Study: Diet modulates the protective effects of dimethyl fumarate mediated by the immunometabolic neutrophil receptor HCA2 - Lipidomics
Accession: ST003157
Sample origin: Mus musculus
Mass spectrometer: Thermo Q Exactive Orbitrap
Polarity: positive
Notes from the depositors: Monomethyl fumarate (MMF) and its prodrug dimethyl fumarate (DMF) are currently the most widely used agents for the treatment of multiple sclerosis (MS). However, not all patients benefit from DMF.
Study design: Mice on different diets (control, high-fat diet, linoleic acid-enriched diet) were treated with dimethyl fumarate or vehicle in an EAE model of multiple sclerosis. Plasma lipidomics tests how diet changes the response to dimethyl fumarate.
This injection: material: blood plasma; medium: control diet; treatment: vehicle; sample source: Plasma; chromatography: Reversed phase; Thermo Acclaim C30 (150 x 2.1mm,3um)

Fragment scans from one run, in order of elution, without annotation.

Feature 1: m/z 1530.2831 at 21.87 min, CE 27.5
Peak	m/z (Th)	norm. int.
1	126.059	81
2	137.887	88
3	159.865	100
4	200.483	87
5	202.067	78
6	223.035	89
7	373.962	96
8	564.061	95
9	738.650	85

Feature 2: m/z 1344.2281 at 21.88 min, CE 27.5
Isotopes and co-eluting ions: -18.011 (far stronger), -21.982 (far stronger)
Peak	m/z (Th)	norm. int.
1	94.016	26
2	149.995	24
3	179.059	23
4	369.351	100
5	370.356	41
6	445.802	25
7	638.524	25
8	639.245	34
9	672.929	28
10	962.147	29

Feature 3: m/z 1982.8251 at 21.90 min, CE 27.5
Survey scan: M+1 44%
Peak	m/z (Th)	norm. int.
1	147.117	7
2	149.132	4
3	161.133	7
4	175.148	4
5	305.246	37
6	306.249	4
7	312.290	17
8	369.352	48
9	370.356	21
10	371.359	9
11	673.592	100
12	674.595	26
13	680.635	49
14	681.639	12

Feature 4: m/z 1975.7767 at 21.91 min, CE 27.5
Peak	m/z (Th)	norm. int.
1	147.117	6
2	161.133	5
3	243.211	3
4	305.246	37
5	306.250	4
6	369.353	42
7	370.356	14
8	371.359	5
9	673.591	100
10	674.595	22

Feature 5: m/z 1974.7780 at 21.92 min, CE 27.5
Peak	m/z (Th)	norm. int.
1	136.120	4
2	147.117	14
3	148.120	4
4	149.133	5
5	161.133	16
6	162.136	5
7	175.149	8
8	243.211	8
9	305.246	34
10	369.352	92
11	370.356	83
12	371.359	27
13	372.364	6
14	673.592	100

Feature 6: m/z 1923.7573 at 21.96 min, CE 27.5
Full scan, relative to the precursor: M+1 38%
Peak	m/z (Th)	norm. int.
1	135.117	3
2	147.117	5
3	161.133	3
4	279.230	13
5	305.246	36
6	369.352	26
7	370.356	14
8	371.359	7
9	647.576	23
10	648.579	7
11	673.592	100
12	674.595	24

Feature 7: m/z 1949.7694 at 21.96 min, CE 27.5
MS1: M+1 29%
Peak	m/z (Th)	norm. int.
1	147.117	4
2	161.133	3
3	305.246	38
4	306.249	4
5	369.353	29
6	370.356	9
7	371.359	3
8	647.578	5
9	673.592	100
10	674.595	27

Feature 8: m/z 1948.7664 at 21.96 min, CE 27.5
Peak	m/z (Th)	norm. int.
1	135.118	6
2	147.117	9
3	149.132	4
4	161.133	8
5	175.149	6
6	189.164	4
7	203.180	4
8	243.212	4
9	305.246	33
10	369.353	67
11	370.356	51
12	371.359	19
13	647.577	4
14	673.592	100

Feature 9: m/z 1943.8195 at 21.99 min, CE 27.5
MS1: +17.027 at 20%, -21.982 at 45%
Peak	m/z (Th)	norm. int.
1	135.117	7
2	147.117	10
3	149.133	4
4	161.133	11
5	175.149	6
6	189.164	4
7	215.180	4
8	233.227	4
9	243.212	6
10	257.227	3
11	259.243	4
12	287.275	4
13	369.353	100
14	370.356	13

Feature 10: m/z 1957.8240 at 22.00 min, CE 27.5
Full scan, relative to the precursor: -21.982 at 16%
Peak	m/z (Th)	norm. int.
1	135.117	9
2	147.117	13
3	161.133	13
4	175.148	8
5	189.164	6
6	243.211	10
7	305.246	17
8	312.290	17
9	369.353	100
10	383.368	37
11	673.590	28
12	674.595	22
13	680.636	33
14	681.639	21

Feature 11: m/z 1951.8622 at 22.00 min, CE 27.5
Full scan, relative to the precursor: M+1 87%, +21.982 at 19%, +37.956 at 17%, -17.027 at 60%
Peak	m/z (Th)	norm. int.
1	135.117	7
2	147.117	11
3	149.133	5
4	161.133	11
5	175.148	6
6	189.164	4
7	243.211	6
8	305.245	13
9	306.250	5
10	369.353	100
11	370.356	17
12	673.592	21
13	674.594	24
14	675.602	11

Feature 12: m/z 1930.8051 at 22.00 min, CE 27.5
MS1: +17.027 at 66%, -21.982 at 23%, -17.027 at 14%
Peak	m/z (Th)	norm. int.
1	149.133	3
2	161.132	3
3	279.230	11
4	312.289	36
5	369.353	23
6	370.357	6
7	371.361	4
8	383.370	4
9	647.577	24
10	648.582	8
11	679.632	5
12	680.636	100
13	681.639	24
14	1788.511	3

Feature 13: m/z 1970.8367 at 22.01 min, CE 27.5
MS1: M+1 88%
Peak	m/z (Th)	norm. int.
1	147.117	10
2	161.133	13
3	175.148	6
4	243.212	7
5	259.242	5
6	305.246	5
7	312.290	7
8	369.353	100
9	370.356	18
10	673.594	4
11	680.643	15
12	687.609	13
13	688.606	4
14	1202.677	4

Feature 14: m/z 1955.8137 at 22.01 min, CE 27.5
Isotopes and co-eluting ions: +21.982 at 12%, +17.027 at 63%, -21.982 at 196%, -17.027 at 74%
Peak	m/z (Th)	norm. int.
1	135.117	11
2	147.117	18
3	161.133	11
4	259.243	11
5	305.246	29
6	312.290	27
7	369.352	85
8	370.356	51
9	371.362	17
10	673.593	100
11	680.637	82
12	805.927	11
13	1120.995	10
14	1895.238	10

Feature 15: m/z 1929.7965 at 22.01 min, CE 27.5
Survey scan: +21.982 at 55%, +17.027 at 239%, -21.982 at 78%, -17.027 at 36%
Peak	m/z (Th)	norm. int.
1	147.117	6
2	161.133	15
3	279.230	17
4	312.292	33
5	369.353	44
6	370.357	27
7	371.359	12
8	607.974	8
9	647.580	25
10	676.602	8
11	679.634	8
12	680.636	100
13	925.628	7
14	1006.902	9

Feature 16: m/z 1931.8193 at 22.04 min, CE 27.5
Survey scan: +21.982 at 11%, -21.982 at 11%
Peak	m/z (Th)	norm. int.
1	135.117	10
2	147.117	12
3	149.133	5
4	161.133	16
5	175.149	8
6	203.180	6
7	215.180	6
8	243.212	8
9	369.353	100
10	370.356	15
11	383.368	40
12	384.372	6
13	680.636	5
14	681.637	5

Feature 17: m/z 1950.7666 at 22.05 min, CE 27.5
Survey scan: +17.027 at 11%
Peak	m/z (Th)	norm. int.
1	147.117	11
2	161.132	13
3	243.211	8
4	305.246	58
5	306.249	8
6	369.352	94
7	370.357	12
8	383.369	8
9	647.574	10
10	673.592	100
11	674.595	56
12	675.607	16
13	687.608	19
14	701.622	14

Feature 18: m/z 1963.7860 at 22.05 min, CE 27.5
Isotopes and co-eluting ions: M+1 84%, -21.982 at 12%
Peak	m/z (Th)	norm. int.
1	147.117	7
2	161.133	11
3	305.246	67
4	369.353	26
5	370.357	23
6	383.369	10
7	384.376	8
8	673.593	100
9	674.595	29
10	680.635	16
11	687.607	68
12	688.611	20
13	876.025	8
14	1087.310	8

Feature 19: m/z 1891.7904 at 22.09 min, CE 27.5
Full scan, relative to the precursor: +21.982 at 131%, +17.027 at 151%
Peak	m/z (Th)	norm. int.
1	135.118	6
2	141.252	4
3	147.117	10
4	161.132	12
5	206.730	5
6	232.622	5
7	233.226	7
8	243.213	5
9	287.272	8
10	369.353	100
11	369.398	8
12	370.356	17
13	404.234	6
14	484.389	6

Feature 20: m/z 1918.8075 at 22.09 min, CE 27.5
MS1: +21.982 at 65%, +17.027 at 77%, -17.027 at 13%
Peak	m/z (Th)	norm. int.
1	135.117	6
2	147.117	12
3	149.132	5
4	161.133	10
5	175.148	4
6	189.164	5
7	203.180	5
8	229.195	5
9	243.212	4
10	341.931	4
11	369.352	100
12	370.356	15
13	421.060	4
14	454.858	4

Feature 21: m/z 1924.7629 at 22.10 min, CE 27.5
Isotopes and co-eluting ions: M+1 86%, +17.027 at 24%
Peak	m/z (Th)	norm. int.
1	279.231	16
2	305.246	24
3	369.354	74
4	370.356	32
5	371.360	16
6	375.118	15
7	647.575	43
8	661.592	35
9	673.594	100
10	674.594	54
11	689.994	17
12	771.683	16
13	1082.557	22
14	1331.707	20

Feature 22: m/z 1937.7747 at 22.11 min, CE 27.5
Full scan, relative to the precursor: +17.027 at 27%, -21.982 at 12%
Peak	m/z (Th)	norm. int.
1	204.669	13
2	279.231	18
3	293.248	15
4	305.247	43
5	306.132	13
6	369.354	51
7	370.355	17
8	522.753	16
9	647.579	37
10	661.596	41
11	673.587	100
12	674.592	78
13	675.606	52
14	869.954	18

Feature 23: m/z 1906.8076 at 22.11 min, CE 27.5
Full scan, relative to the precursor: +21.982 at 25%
Peak	m/z (Th)	norm. int.
1	133.101	5
2	147.117	9
3	161.133	7
4	189.164	5
5	203.179	6
6	243.213	6
7	245.286	5
8	369.353	100
9	370.355	10
10	383.366	10
11	444.289	5
12	1040.943	8
13	1199.881	9
14	1387.032	9

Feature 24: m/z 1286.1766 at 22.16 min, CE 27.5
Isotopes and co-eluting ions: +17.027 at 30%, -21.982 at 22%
Peak	m/z (Th)	norm. int.
1	91.954	100
2	261.819	33
3	563.563	38
4	647.580	53
5	661.590	61
6	920.870	36
7	1051.839	42
8	1161.183	38

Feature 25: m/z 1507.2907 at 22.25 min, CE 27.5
Peak	m/z (Th)	norm. int.
1	109.102	70
2	124.700	62
3	135.117	75
4	160.079	55
5	201.291	64
6	217.259	56
7	248.268	52
8	277.218	75
9	373.860	71
10	575.501	100
11	576.508	69
12	604.537	86
13	1364.519	65
14	1462.105	67

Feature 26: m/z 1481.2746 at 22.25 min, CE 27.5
Peak	m/z (Th)	norm. int.
1	109.101	42
2	123.117	43
3	361.736	36
4	369.933	38
5	551.504	46
6	575.499	80
7	577.521	100
8	647.013	41
9	752.260	40
10	870.182	48
11	997.651	50
12	1335.813	43
13	1354.913	44
14	1479.406	45

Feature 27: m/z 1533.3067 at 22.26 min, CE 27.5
Peak	m/z (Th)	norm. int.
1	116.271	41
2	136.794	42
3	140.038	41
4	351.123	40
5	603.534	100
6	718.580	46
7	1263.177	59
8	1459.151	49
9	1525.446	54

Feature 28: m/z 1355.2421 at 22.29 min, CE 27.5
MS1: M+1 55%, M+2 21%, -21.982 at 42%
Peak	m/z (Th)	norm. int.
1	115.922	32
2	157.826	35
3	179.033	31
4	198.165	35
5	333.277	67
6	334.283	36
7	499.199	36
8	681.326	37
9	701.621	90
10	702.620	100
11	855.299	35
12	1004.032	43

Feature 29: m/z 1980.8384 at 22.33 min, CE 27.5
Peak	m/z (Th)	norm. int.
1	147.116	5
2	305.245	4
3	307.261	49
4	308.265	6
5	348.288	4
6	369.353	27
7	370.357	9
8	673.592	3
9	674.603	3
10	675.608	100
11	676.611	28
12	716.632	8
13	1632.391	3

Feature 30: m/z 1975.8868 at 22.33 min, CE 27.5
Peak	m/z (Th)	norm. int.
1	147.117	11
2	149.132	3
3	161.133	11
4	175.149	6
5	189.163	3
6	203.180	4
7	215.179	3
8	233.227	4
9	243.212	6
10	257.227	3
11	259.243	4
12	287.274	4
13	369.353	100
14	370.356	16

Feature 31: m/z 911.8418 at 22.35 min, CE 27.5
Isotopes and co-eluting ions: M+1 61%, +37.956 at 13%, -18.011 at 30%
Peak	m/z (Th)	norm. int.
1	91.949	30
2	91.955	14
3	383.901	7
4	634.047	8
5	710.252	8
6	856.928	8
7	911.841	100

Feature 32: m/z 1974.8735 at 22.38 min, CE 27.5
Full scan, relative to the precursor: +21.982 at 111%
Peak	m/z (Th)	norm. int.
1	136.289	10
2	146.435	8
3	147.117	8
4	147.246	8
5	161.133	12
6	369.354	100
7	370.356	20
8	550.458	19
9	707.778	17
10	951.543	15
11	1056.055	19
12	1107.911	18
13	1252.126	21

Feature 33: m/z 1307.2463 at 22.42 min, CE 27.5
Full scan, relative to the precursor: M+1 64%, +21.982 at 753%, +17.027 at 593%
Peak	m/z (Th)	norm. int.
1	91.948	57
2	91.954	100
3	107.984	35
4	140.904	26
5	303.285	29
6	369.352	40
7	682.929	34
8	813.763	33

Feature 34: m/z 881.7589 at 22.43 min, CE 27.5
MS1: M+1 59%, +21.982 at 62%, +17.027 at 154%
Peak	m/z (Th)	norm. int.
1	71.977	18
2	91.948	45
3	91.954	37
4	95.085	23
5	135.151	22
6	152.128	27
7	469.066	25
8	577.521	29
9	635.070	28
10	881.758	100

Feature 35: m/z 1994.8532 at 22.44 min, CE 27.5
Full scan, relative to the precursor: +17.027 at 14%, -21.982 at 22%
Peak	m/z (Th)	norm. int.
1	138.230	41
2	166.818	54
3	169.498	51
4	171.184	46
5	216.037	46
6	256.899	52
7	328.154	58
8	376.621	63
9	632.919	73
10	675.615	81
11	1667.451	100

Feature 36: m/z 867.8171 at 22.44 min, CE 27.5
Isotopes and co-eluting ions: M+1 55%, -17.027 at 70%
Peak	m/z (Th)	norm. int.
1	83.020	16
2	91.951	100
3	104.973	18
4	224.910	18
5	249.959	21
6	867.821	87

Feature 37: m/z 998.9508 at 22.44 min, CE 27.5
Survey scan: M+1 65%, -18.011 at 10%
Peak	m/z (Th)	norm. int.
1	69.070	33
2	74.900	28
3	83.086	55
4	91.950	100
5	97.101	43
6	124.841	28
7	151.835	32
8	156.867	29
9	202.871	34
10	338.113	34
11	674.987	32
12	803.035	35
13	920.232	32

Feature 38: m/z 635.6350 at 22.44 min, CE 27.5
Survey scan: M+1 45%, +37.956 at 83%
Peak	m/z (Th)	norm. int.
1	57.034	25
2	57.070	67
3	71.086	74
4	85.102	48
5	91.951	100
6	126.124	29
7	127.153	27
8	130.847	27
9	594.012	30

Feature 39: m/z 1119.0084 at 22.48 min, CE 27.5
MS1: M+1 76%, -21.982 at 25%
Peak	m/z (Th)	norm. int.
1	91.953	100
2	137.018	20
3	162.004	20
4	204.159	19
5	207.071	20
6	281.341	20
7	347.384	22
8	445.438	23

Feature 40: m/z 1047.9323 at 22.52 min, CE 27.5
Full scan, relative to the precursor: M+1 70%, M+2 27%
Peak	m/z (Th)	norm. int.
1	81.070	7
2	91.949	9
3	95.086	6
4	197.178	5
5	597.484	7
6	722.695	6
7	767.695	9
8	814.030	7
9	1000.194	7
10	1047.934	100

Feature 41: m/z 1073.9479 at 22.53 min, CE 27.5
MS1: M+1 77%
Peak	m/z (Th)	norm. int.
1	91.954	32
2	92.980	9
3	134.146	10
4	197.217	12
5	330.376	10
6	387.325	13
7	428.367	10
8	523.873	12
9	547.181	11
10	620.648	12
11	640.366	13
12	822.559	14
13	1073.952	100

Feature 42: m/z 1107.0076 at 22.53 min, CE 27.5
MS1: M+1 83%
Peak	m/z (Th)	norm. int.
1	83.086	52
2	91.948	83
3	91.954	100
4	97.101	47
5	126.005	44
6	186.788	53
7	299.950	47
8	597.489	62
9	636.067	51
10	780.344	50
11	811.752	65
12	818.485	55
13	878.369	53
14	922.083	53

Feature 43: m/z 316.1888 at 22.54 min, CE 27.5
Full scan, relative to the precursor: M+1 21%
Peak	m/z (Th)	norm. int.
1	85.006	3
2	91.950	13
3	111.988	4
4	139.110	3
5	256.264	7
6	260.126	5
7	274.878	4
8	316.189	100

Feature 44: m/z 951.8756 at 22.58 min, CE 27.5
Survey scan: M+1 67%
Peak	m/z (Th)	norm. int.
1	66.942	3
2	71.086	5
3	85.102	5
4	91.952	8
5	142.895	4
6	204.146	4
7	467.410	4
8	951.877	100

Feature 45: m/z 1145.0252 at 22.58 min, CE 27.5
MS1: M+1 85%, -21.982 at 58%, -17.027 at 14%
Peak	m/z (Th)	norm. int.
1	91.953	100
2	146.086	57
3	252.024	43
4	268.071	48
5	540.266	46

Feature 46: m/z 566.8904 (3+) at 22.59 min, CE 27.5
Peak	m/z (Th)	norm. int.
1	136.050	43
2	199.305	47
3	226.952	100
4	270.135	51
5	294.465	56
6	437.797	58
7	1131.074	74

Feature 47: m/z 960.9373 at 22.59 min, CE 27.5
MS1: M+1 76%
Peak	m/z (Th)	norm. int.
1	71.086	62
2	91.954	100
3	97.101	71
4	181.111	57
5	368.769	64
6	403.177	59
7	507.121	69
8	876.022	70

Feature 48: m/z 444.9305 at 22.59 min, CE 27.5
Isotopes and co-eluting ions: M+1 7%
Peak	m/z (Th)	norm. int.
1	52.052	62
2	91.949	95
3	91.954	100
4	106.995	76
5	172.981	87
6	215.044	70
7	289.210	77

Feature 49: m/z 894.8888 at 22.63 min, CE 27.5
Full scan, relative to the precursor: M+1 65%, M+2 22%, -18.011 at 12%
Peak	m/z (Th)	norm. int.
1	68.968	30
2	69.070	33
3	71.086	31
4	82.885	28
5	91.951	100
6	95.086	44
7	154.960	33
8	220.252	30
9	335.092	31
10	393.010	34

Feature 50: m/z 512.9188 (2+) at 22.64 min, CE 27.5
Peak	m/z (Th)	norm. int.
1	76.717	41
2	78.832	54
3	91.952	100
4	151.552	42
5	174.801	42
6	176.608	41
7	177.178	53
8	189.273	49
9	226.952	54
10	307.273	49
11	352.226	59
12	450.218	46
13	613.842	46

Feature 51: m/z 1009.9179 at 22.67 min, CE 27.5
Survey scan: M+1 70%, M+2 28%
Peak	m/z (Th)	norm. int.
1	91.953	52
2	112.897	9
3	141.157	10
4	210.062	11
5	215.943	10
6	225.249	11
7	525.622	12
8	816.131	12
9	945.543	12
10	1009.910	100

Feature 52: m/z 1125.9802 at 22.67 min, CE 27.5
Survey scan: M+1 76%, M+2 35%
Peak	m/z (Th)	norm. int.
1	91.949	42
2	282.810	22
3	394.403	22
4	810.159	22
5	1065.511	23
6	1125.974	100

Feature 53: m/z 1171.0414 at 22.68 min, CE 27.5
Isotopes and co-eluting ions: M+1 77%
Peak	m/z (Th)	norm. int.
1	91.949	100
2	91.954	72
3	137.023	59
4	189.997	68
5	226.955	70
6	272.260	59
7	336.183	53
8	589.067	67
9	811.569	78

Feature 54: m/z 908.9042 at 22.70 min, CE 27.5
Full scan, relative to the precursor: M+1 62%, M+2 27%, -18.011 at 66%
Peak	m/z (Th)	norm. int.
1	71.086	70
2	83.086	27
3	85.101	46
4	91.951	100
5	545.351	40
6	639.568	31
7	761.086	44

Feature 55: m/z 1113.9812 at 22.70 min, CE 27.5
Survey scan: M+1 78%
Peak	m/z (Th)	norm. int.
1	91.950	47
2	210.870	9
3	477.322	11
4	621.483	15
5	811.744	22
6	833.730	23
7	985.025	12
8	1113.981	100

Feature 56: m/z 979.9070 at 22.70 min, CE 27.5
Peak	m/z (Th)	norm. int.
1	71.086	13
2	83.086	14
3	85.101	11
4	91.953	16
5	95.086	16
6	97.101	7
7	108.878	6
8	109.101	9
9	678.646	8
10	705.671	6
11	706.674	21
12	725.822	6
13	755.310	7
14	979.907	100

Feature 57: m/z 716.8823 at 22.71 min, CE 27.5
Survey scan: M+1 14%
Peak	m/z (Th)	norm. int.
1	53.082	24
2	91.947	42
3	91.953	100
4	226.953	39
5	240.967	28
6	497.913	35
7	499.572	31

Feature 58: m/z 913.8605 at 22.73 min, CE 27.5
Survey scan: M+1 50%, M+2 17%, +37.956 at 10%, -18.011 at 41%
Peak	m/z (Th)	norm. int.
1	77.030	21
2	82.897	23
3	84.032	24
4	91.954	92
5	238.133	23
6	365.095	27
7	430.401	26
8	798.710	31
9	913.874	100

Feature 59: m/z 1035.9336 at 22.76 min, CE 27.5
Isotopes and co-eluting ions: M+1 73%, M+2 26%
Peak	m/z (Th)	norm. int.
1	91.953	89
2	526.814	24
3	538.659	23
4	1035.932	100

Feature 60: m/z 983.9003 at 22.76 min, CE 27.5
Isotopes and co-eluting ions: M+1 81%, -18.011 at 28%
Peak	m/z (Th)	norm. int.
1	70.981	23
2	87.049	19
3	91.950	100
4	272.098	26
5	333.857	27
6	983.905	82

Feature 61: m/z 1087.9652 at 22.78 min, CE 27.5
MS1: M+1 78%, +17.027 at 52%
Peak	m/z (Th)	norm. int.
1	85.905	23
2	86.100	26
3	91.949	96
4	91.955	47
5	134.870	23
6	142.962	27
7	1087.952	100

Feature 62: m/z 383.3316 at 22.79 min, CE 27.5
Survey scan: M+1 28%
Peak	m/z (Th)	norm. int.
1	65.061	3
2	81.070	7
3	88.946	2
4	91.949	3
5	91.954	3
6	142.881	3
7	175.878	3
8	188.014	3
9	383.332	100

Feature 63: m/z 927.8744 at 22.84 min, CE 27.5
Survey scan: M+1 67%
Peak	m/z (Th)	norm. int.
1	71.086	4
2	91.952	19
3	103.097	4
4	202.146	5
5	559.467	6
6	694.496	5
7	819.125	6
8	927.875	100

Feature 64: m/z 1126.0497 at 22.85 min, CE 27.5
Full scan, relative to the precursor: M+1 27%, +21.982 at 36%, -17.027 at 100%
Peak	m/z (Th)	norm. int.
1	91.951	100
2	134.098	21
3	827.775	41
4	828.772	27
5	860.857	25

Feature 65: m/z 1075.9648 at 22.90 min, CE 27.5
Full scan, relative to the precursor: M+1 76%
Peak	m/z (Th)	norm. int.
1	81.070	5
2	91.952	25
3	123.095	6
4	167.859	5
5	425.448	5
6	1075.964	100

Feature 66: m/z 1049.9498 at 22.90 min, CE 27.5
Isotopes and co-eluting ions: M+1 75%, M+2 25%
Peak	m/z (Th)	norm. int.
1	91.953	43
2	105.002	12
3	121.834	9
4	136.968	10
5	429.491	12
6	534.802	11
7	597.485	12
8	665.273	14
9	771.707	12
10	1019.943	13
11	1049.949	100

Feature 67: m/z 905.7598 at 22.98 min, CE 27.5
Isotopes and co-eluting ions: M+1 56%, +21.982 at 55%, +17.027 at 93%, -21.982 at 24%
Peak	m/z (Th)	norm. int.
1	91.949	63
2	91.955	40
3	166.829	22
4	242.132	21
5	439.801	22
6	601.508	27
7	905.761	100

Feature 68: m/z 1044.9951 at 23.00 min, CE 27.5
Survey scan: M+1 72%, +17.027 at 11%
Peak	m/z (Th)	norm. int.
1	81.070	54
2	91.953	100
3	95.086	58
4	108.880	33
5	306.789	30
6	405.839	28
7	575.509	62
8	747.723	90
9	771.719	49

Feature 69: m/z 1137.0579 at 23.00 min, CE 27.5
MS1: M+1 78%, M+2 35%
Peak	m/z (Th)	norm. int.
1	81.070	66
2	91.950	78
3	91.955	30
4	95.086	49
5	95.969	27
6	263.239	44
7	326.688	26
8	344.095	29
9	356.341	27
10	466.402	30
11	599.502	90
12	634.689	29
13	772.451	31
14	839.782	100

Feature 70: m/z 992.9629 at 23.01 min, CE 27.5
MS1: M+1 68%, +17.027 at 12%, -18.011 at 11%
Peak	m/z (Th)	norm. int.
1	85.101	40
2	91.950	100
3	91.955	37
4	97.102	47
5	115.129	44
6	133.149	43
7	144.156	35
8	150.105	42
9	455.347	52
10	472.040	42
11	651.688	41
12	719.694	46

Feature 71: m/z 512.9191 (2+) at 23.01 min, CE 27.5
Peak	m/z (Th)	norm. int.
1	77.252	38
2	85.736	38
3	91.951	100
4	112.749	40
5	129.301	39
6	240.968	45
7	255.511	44
8	429.590	46
9	460.421	47
10	544.482	42
11	763.763	44
12	771.833	53
13	846.602	52

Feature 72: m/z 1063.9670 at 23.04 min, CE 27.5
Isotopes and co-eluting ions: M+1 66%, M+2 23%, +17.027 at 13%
Peak	m/z (Th)	norm. int.
1	91.952	100
2	129.937	19
3	165.031	21
4	184.163	23
5	201.150	23
6	236.869	22
7	493.758	24
8	613.238	21
9	787.117	21
10	979.378	29

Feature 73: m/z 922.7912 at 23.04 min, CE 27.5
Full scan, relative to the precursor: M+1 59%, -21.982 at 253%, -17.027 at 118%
Peak	m/z (Th)	norm. int.
1	67.055	34
2	84.034	33
3	91.952	100
4	95.086	46
5	121.102	27
6	123.117	35
7	303.181	35

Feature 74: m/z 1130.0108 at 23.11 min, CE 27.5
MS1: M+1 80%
Peak	m/z (Th)	norm. int.
1	91.951	23
2	346.247	5
3	393.873	4
4	453.207	4
5	480.459	4
6	585.066	4
7	601.519	9
8	623.499	13
9	768.288	5
10	827.793	6
11	847.746	13
12	849.764	12
13	865.864	4
14	1130.009	100

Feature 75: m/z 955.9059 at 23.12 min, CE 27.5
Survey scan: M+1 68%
Peak	m/z (Th)	norm. int.
1	71.086	13
2	91.947	16
3	91.953	31
4	111.863	7
5	357.802	9
6	392.072	9
7	618.469	8
8	674.007	8
9	955.904	100

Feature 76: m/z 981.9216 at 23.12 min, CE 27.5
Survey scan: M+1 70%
Peak	m/z (Th)	norm. int.
1	74.991	12
2	91.952	42
3	256.792	14
4	354.422	12
5	444.316	11
6	463.510	11
7	981.926	100

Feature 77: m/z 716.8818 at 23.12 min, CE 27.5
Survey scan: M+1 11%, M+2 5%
Peak	m/z (Th)	norm. int.
1	62.984	52
2	91.948	94
3	91.954	99
4	112.908	47
5	226.952	89
6	240.967	100
7	423.191	55
8	594.696	53

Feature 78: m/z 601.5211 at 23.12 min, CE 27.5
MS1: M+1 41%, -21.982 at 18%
Peak	m/z (Th)	norm. int.
1	69.070	30
2	81.070	76
3	91.951	100
4	134.899	31
5	237.046	38
6	293.026	38

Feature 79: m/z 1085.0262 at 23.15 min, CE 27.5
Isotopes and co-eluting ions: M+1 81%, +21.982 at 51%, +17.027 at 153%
Peak	m/z (Th)	norm. int.
1	81.070	29
2	91.948	46
3	91.954	100
4	210.772	26
5	226.953	31
6	267.995	27
7	288.061	32
8	416.264	32
9	440.398	26
10	624.997	34
11	694.773	31

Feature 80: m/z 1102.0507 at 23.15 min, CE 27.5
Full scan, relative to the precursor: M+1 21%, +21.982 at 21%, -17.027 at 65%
Peak	m/z (Th)	norm. int.
1	91.949	89
2	91.955	100
3	195.114	50
4	256.845	51
5	439.777	55
6	445.723	53
7	577.510	58
8	605.072	56
9	723.183	65

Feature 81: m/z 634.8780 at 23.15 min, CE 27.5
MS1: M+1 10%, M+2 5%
Peak	m/z (Th)	norm. int.
1	62.018	49
2	69.918	46
3	91.950	100
4	93.883	49
5	107.910	54
6	521.270	57
7	534.417	50

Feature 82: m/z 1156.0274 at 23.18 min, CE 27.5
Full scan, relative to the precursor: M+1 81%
Peak	m/z (Th)	norm. int.
1	89.951	18
2	91.950	37
3	196.000	19
4	249.979	17
5	276.136	23
6	318.192	20
7	491.969	19
8	770.694	21
9	1156.018	100

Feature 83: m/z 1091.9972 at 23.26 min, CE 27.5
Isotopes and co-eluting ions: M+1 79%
Peak	m/z (Th)	norm. int.
1	89.972	12
2	91.952	62
3	217.871	13
4	277.958	13
5	842.816	17
6	1091.998	100

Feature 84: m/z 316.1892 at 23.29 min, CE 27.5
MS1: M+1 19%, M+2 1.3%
Peak	m/z (Th)	norm. int.
1	88.907	2
2	91.953	17
3	192.947	3
4	195.046	3
5	316.189	100

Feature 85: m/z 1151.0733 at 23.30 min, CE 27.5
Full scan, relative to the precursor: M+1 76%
Peak	m/z (Th)	norm. int.
1	91.949	100
2	91.955	41
3	120.135	22
4	158.879	27
5	167.870	26
6	236.148	23
7	254.826	23

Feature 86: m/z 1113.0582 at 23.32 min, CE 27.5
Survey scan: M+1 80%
Peak	m/z (Th)	norm. int.
1	81.070	58
2	83.086	46
3	91.948	31
4	91.953	38
5	95.086	97
6	97.101	38
7	109.102	61
8	226.953	27
9	287.243	27
10	575.502	80
11	603.532	63
12	815.782	100

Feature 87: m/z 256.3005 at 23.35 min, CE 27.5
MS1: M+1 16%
Peak	m/z (Th)	norm. int.
1	60.081	1
2	256.301	100

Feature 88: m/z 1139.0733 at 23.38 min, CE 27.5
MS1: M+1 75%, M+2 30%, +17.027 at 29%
Peak	m/z (Th)	norm. int.
1	91.953	100
2	95.086	21
3	224.040	18
4	226.952	23
5	635.791	21
6	685.195	24
7	726.606	20
8	780.414	22
9	926.563	21

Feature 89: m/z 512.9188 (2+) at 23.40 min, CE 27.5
Peak	m/z (Th)	norm. int.
1	72.598	40
2	90.991	46
3	91.951	100
4	101.398	52
5	125.117	48
6	125.691	44
7	262.434	65
8	329.092	48
9	772.473	53
10	789.685	63

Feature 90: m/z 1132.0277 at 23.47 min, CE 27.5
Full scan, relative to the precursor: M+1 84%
Peak	m/z (Th)	norm. int.
1	91.953	40
2	427.396	11
3	577.053	10
4	1081.722	12
5	1132.032	100

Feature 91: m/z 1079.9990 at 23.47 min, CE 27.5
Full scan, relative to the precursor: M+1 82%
Peak	m/z (Th)	norm. int.
1	91.949	33
2	124.167	12
3	239.878	14
4	244.759	14
5	267.322	14
6	426.926	15
7	427.840	20
8	493.461	15
9	590.198	15
10	635.184	16
11	1079.997	100
